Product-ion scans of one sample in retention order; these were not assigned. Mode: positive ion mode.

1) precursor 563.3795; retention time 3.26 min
563.3772 100%
223.1098 7%
131.0912 7%
225.0134 7%
500.8478 7%
357.1219 7%
374.2162 7%
345.0106 6%
346.2130 6%
295.1771 6%
304.1829 6%
385.2457 6%
303.1805 6%
180.1530 6%
341.2392 6%
387.2013 6%
396.8277 6%
126.8781 6%
290.9117 6%
549.3127 6%
199.9277 5%
293.1802 5%

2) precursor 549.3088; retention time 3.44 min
549.3038 100%
397.2337 35%
353.2395 19%
235.1010 12%
415.2447 12%
221.1933 11%
480.9962 11%
335.1524 10%
434.2226 10%
384.2187 10%
380.2227 9%
525.6758 9%
308.0407 9%
408.3717 9%
531.2763 9%
161.0564 9%
230.0536 8%
526.9954 8%
163.1240 8%
277.1272 8%
362.9257 8%
527.4752 8%

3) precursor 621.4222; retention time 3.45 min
621.4183 100%
227.0778 12%
357.8365 11%
443.0131 11%
423.1261 10%
251.1221 10%
397.7715 10%
399.2336 10%
250.1499 9%
178.1231 9%
396.2012 8%
609.2691 8%
435.1189 8%
503.8718 8%
459.2575 8%
517.8522 8%
604.3616 8%
457.2892 8%
308.0617 8%
440.9211 8%
531.2484 8%
389.0987 7%

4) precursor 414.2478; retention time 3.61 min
376.2294 100%
412.2158 63%
378.2278 34%
105.0705 32%
293.0574 30%
411.2122 30%
166.0731 28%
188.1412 28%
370.1730 27%
234.1408 26%
252.1812 25%
171.9462 24%
196.9447 24%
327.1199 24%
165.1639 24%
396.1974 24%
180.8214 23%
313.1688 23%
338.9525 23%
199.1089 23%
322.9184 23%
338.0810 23%

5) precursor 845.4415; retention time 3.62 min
454.1846 100%
456.1810 67%
373.1283 62%
375.1229 24%
457.1807 21%
455.1883 18%
452.1556 12%
339.1397 12%
458.1933 11%
439.6517 10%
285.0485 10%
259.0778 10%
701.8776 9%
325.1037 8%
289.0983 8%
306.9276 8%
358.1191 8%
430.7874 8%
597.4586 8%
452.2379 8%
373.1965 8%
300.1489 8%

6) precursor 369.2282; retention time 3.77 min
369.2253 100%
157.0471 12%
239.1566 6%
196.1356 3%
202.9359 3%
247.1655 3%
245.1546 3%
187.0754 3%
319.1209 3%
229.0737 3%
326.1489 3%
233.2859 3%
327.2352 2%
161.9974 2%
260.2182 2%
215.1847 2%
240.1706 2%
279.1088 2%
341.8423 2%
170.9586 2%
204.0943 2%
250.1752 2%

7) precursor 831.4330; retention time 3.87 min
437.1909 100%
438.1926 32%
439.1916 13%
439.2012 8%
455.1854 7%
421.2228 6%
617.2771 5%
299.9897 5%
815.1432 5%
138.9998 5%
355.1230 5%
257.1607 5%
619.3061 5%
308.2988 5%
453.1746 5%
407.2337 4%
417.3077 4%
366.2438 4%
456.1858 4%
276.2627 4%
271.0576 4%
387.1242 4%

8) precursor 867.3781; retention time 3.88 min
453.1676 100%
454.1710 31%
455.1694 18%
437.1879 4%
453.0702 3%
456.1749 3%
614.0377 3%
818.5276 3%
467.1822 2%
453.8731 2%
464.1532 2%
466.1828 2%
316.8701 2%
355.0442 2%
397.2431 2%
661.1168 2%
423.1664 2%
549.6053 2%
864.5139 2%

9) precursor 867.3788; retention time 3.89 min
453.1676 100%
454.1682 38%
455.1668 14%
456.1815 5%
437.1903 3%
466.1882 3%
438.1794 3%
453.0131 3%
394.3728 3%
818.2720 2%
304.2240 2%
450.4582 2%
194.9970 2%
341.9743 2%
451.0286 2%

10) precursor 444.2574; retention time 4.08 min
444.2529 100%
188.1017 13%
380.2505 11%
187.1008 10%
99.0294 9%
299.2129 9%
122.1015 8%
145.0237 8%
269.2011 8%
300.1932 8%
135.0659 8%
98.0042 8%
174.8944 8%
283.1882 8%
171.0988 7%
207.0215 7%
425.1257 7%
120.0430 7%
230.1469 7%
361.8720 7%
369.8087 7%
219.8129 7%

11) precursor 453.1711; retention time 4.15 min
239.1617 100%
453.1707 40%
240.1646 18%
237.1432 14%
177.0993 13%
239.1064 10%
259.1246 10%
267.1046 10%
188.8134 10%
221.1194 10%
443.8809 9%
106.0131 9%
137.0687 9%
210.0914 9%
233.1521 9%
255.0941 9%
288.1752 9%
412.1976 9%
338.8865 8%
200.9533 8%
95.8782 8%
275.0440 7%

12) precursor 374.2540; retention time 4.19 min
374.2517 100%
120.0955 8%
105.0707 8%
161.0955 8%
119.0804 7%
112.0214 7%
166.0677 6%
179.0752 6%
290.1955 6%
372.2381 6%
173.0963 6%
304.6721 5%
94.0628 5%
207.1191 5%
125.0240 5%
113.0503 4%
172.0400 4%
267.0891 4%
133.0626 4%
263.1477 4%
342.2137 4%
372.1704 4%

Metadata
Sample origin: Cyanobacteria
MS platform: maXis
Run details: method: maXis instrument
Study: Cyanobacterial collection Plate31
